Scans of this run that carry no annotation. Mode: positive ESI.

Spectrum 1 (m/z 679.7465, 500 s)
661.649   999
662.640   382
435.407   185
209.050   54
436.496   53
336.265   53
453.482   48
452.489   34
643.609   32
562.576   30

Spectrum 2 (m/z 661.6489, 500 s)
643.621   999
452.453   638
562.507   577
436.415   538
644.620   314
336.222   300
435.451   270
337.263   198
453.512   180
563.602   155
561.497   134
210.125   103
209.185   74
437.392   60

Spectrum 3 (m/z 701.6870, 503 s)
683.628   999
684.717   796
657.653   181
658.745   175
591.602   145
457.456   92
592.627   75
699.563   52
493.526   49

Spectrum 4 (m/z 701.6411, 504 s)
701.641   999
683.694   122
684.710   54
657.633   23
591.639   20
457.411   15
658.695   13
493.532   6

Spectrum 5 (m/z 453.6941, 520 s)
390.093   999
445.496   374
210.077   313
337.232   294
435.664   207
380.984   139
227.153   107
276.794   101
331.356   81
390.978   63
209.085   59
336.353   56
343.424   55
338.391   54

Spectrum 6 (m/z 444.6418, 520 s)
394.836   999
381.058   636
336.258   514
210.180   370
226.195   345
337.222   317
209.161   240
340.024   198
227.186   188
228.069   95
372.003   82
385.981   82
427.097   79
381.954   70

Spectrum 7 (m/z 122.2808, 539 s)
101.902   999
110.123   101
100.940   42
104.898   35
78.879   32

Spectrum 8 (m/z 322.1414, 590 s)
287.187   999
305.106   743
245.175   129

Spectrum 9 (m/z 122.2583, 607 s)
101.913   999
110.094   100
104.941   52

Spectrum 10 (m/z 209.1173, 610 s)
191.057   999
108.877   235
152.954   127
135.002   111
173.076   59
122.980   49

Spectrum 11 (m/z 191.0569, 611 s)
173.018   999
108.961   765
135.017   659
149.059   249
121.017   133
132.970   113
130.965   104
147.088   103
163.058   91
144.964   69
122.975   56
94.979   44
176.133   32

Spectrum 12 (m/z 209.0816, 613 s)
191.029   999
108.843   240
152.866   122
134.940   107
173.125   59
122.988   40

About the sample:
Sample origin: Celastrus orbiculatus
Instrument: Thermo LTQ
Study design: Fractions and isolated compounds from Celastrus orbiculatus were analysed by mass spectrometry, focusing on dihydroagarofuran sesquiterpenoids. No comparison between experimental groups is defined.
Project: 20200424 Celastrace orbiculatus CBNU
